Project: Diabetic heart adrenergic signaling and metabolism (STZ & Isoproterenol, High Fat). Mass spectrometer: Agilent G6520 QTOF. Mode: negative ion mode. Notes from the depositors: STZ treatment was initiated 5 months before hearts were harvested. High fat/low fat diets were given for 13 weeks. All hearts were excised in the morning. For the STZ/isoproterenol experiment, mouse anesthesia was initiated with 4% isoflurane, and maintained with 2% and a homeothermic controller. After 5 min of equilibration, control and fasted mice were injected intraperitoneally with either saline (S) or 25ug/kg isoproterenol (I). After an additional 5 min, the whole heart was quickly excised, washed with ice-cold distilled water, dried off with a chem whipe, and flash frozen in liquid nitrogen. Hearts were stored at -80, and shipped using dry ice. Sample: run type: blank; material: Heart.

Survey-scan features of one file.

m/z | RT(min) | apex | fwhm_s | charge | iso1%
447.276 | 27.69 | 8.5e2 | 4 | - | -
177.041 | 27.70 | 7.2e2 | 38 | - | -
529.289 | 27.70 | 5.6e2 | 8 | - | -
199.171 | 27.72 | 5.7e2 | 15 | - | -
325.183 | 27.74 | 1.3e3 | 9 | - | -
713.189 | 27.74 | 9.3e2 | 16 | - | -
176.898 | 27.74 | 8.9e2 | 11 | - | -
276.931 | 27.74 | 6.7e2 | 18 | - | -
332.917 | 27.74 | 6.5e2 | 8 | - | -
273.884 | 27.74 | 6.2e2 | 48 | - | -
519.123 | 27.75 | 5.3e2 | 12 | - | -
447.270 | 27.77 | 1.0e3 | 7 | - | -
171.138 | 27.77 | 8.6e2 | 37 | - | -
364.891 | 27.77 | 7.8e2 | 27 | - | -
715.186 | 27.77 | 6.4e2 | 33 | - | -
157.125 | 27.79 | 7.6e2 | 9 | - | -
332.857 | 27.79 | 5.9e2 | 7 | - | -
247.046 | 27.80 | 8.4e2 | 9 | - | -
325.029 | 27.82 | 8.0e2 | 22 | - | -
996.010 | 27.82 | 8.0e2 | 37 | - | -
390.253 | 27.82 | 6.0e2 | 13 | - | -
434.295 | 27.82 | 5.6e2 | 14 | - | -
291.086 | 27.84 | 1.1e3 | 15 | - | -
380.903 | 27.84 | 7.4e2 | 30 | - | -
316.880 | 27.84 | 6.4e2 | 9 | - | -
358.880 | 27.84 | 6.0e2 | 53 | - | -
116.929 | 27.85 | 1.1e3 | 46 | - | -
176.901 | 27.85 | 7.9e2 | 8 | - | -
111.000 | 27.85 | 5.5e2 | 25 | - | -
519.360 | 27.87 | 5.6e2 | 8 | - | -
289.058 | 27.88 | 9.9e2 | 5 | - | -
311.912 | 27.88 | 7.3e2 | 18 | - | -
379.927 | 27.88 | 6.2e2 | 9 | - | -
503.281 | 27.88 | 5.7e2 | 10 | - | -
396.863 | 27.90 | 1.1e3 | 22 | - | -
260.922 | 27.90 | 8.7e2 | 6 | - | -
469.945 | 27.90 | 7.2e2 | 43 | - | -
432.265 | 27.90 | 6.4e2 | 10 | - | -
280.983 | 27.90 | 6.0e2 | 49 | - | -
301.935 | 27.90 | 5.4e2 | 7 | - | -
389.307 | 27.92 | 9.8e2 | 13 | - | -
280.905 | 27.92 | 5.4e2 | 13 | - | -
332.861 | 27.93 | 7.0e2 | 31 | - | -
332.908 | 27.93 | 6.0e2 | 14 | - | -
242.962 | 27.93 | 5.5e2 | 16 | - | -
473.290 | 27.95 | 6.0e2 | 10 | - | -
176.896 | 27.97 | 1.0e3 | 25 | - | -
963.498 | 27.97 | 7.1e2 | 72 | - | -
577.138 | 27.98 | 5.6e2 | 13 | - | -
539.144 | 27.98 | 5.5e2 | 23 | - | -
463.286 | 27.98 | 5.3e2 | 17 | - | -
1010.004 | 28.00 | 6.6e2 | 92 | - | -
318.884 | 28.02 | 8.5e2 | 35 | - | -
447.274 | 28.02 | 7.9e2 | 18 | - | -
440.872 | 28.02 | 5.9e2 | 43 | - | -
247.047 | 28.05 | 8.7e2 | 8 | - | -
338.896 | 28.05 | 7.2e2 | 31 | - | -
274.878 | 28.05 | 6.2e2 | 8 | - | -
519.110 | 28.05 | 5.4e2 | 25 | - | -
330.919 | 28.07 | 1.1e3 | 57 | - | -
396.866 | 28.08 | 9.5e2 | 23 | - | -
276.930 | 28.08 | 7.2e2 | 20 | - | -
445.223 | 28.08 | 5.3e2 | 10 | - | -
260.920 | 28.10 | 1.0e3 | 44 | - | -
276.933 | 28.10 | 7.7e2 | 35 | - | -
635.345 | 28.10 | 5.9e2 | 7 | - | -
195.907 | 28.12 | 8.6e2 | 10 | - | -
393.289 | 28.13 | 7.0e2 | 19 | - | -
249.035 | 28.13 | 6.0e2 | 34 | - | -
176.925 | 28.13 | 5.7e2 | 4 | - | -
268.898 | 28.13 | 5.3e2 | 11 | - | -
285.098 | 28.15 | 9.4e2 | 42 | - | -
233.045 | 28.15 | 7.7e2 | 14 | - | -
311.909 | 28.15 | 7.5e2 | 9 | - | -
479.305 | 28.15 | 6.8e2 | 7 | - | -
274.883 | 28.17 | 5.9e2 | 14 | - | -
318.149 | 28.17 | 5.6e2 | 37 | - | -
691.976 | 28.17 | 5.5e2 | 91 | - | -
475.298 | 28.17 | 5.3e2 | 10 | - | -
553.191 | 28.18 | 7.0e2 | 7 | - | -
291.088 | 28.22 | 1.2e3 | 31 | - | -
248.977 | 28.22 | 1.2e3 | 7 | - | -
256.237 | 28.22 | 1.1e3 | 83 | - | -
176.901 | 28.22 | 9.5e2 | 7 | - | -
197.958 | 28.22 | 7.1e2 | 22 | - | -
380.899 | 28.22 | 6.1e2 | 27 | - | -
503.283 | 28.22 | 5.5e2 | 8 | - | -
314.907 | 28.23 | 8.4e2 | 61 | - | -
261.127 | 28.23 | 5.5e2 | 30 | - | -
311.169 | 28.25 | 8.6e2 | 35 | - | -
480.970 | 28.25 | 7.2e2 | 10 | - | -
350.860 | 28.25 | 5.9e2 | 49 | - | -
259.922 | 28.27 | 1.3e3 | 140 | - | -
330.979 | 28.27 | 8.4e2 | 29 | - | -
280.901 | 28.27 | 7.3e2 | 25 | - | -
409.245 | 28.27 | 6.9e2 | 21 | - | -
208.071 | 28.28 | 9.9e2 | 49 | - | -
693.973 | 28.28 | 9.3e2 | 160 | - | -
325.028 | 28.28 | 9.3e2 | 34 | - | -
406.160 | 28.28 | 8.6e2 | 46 | - | -
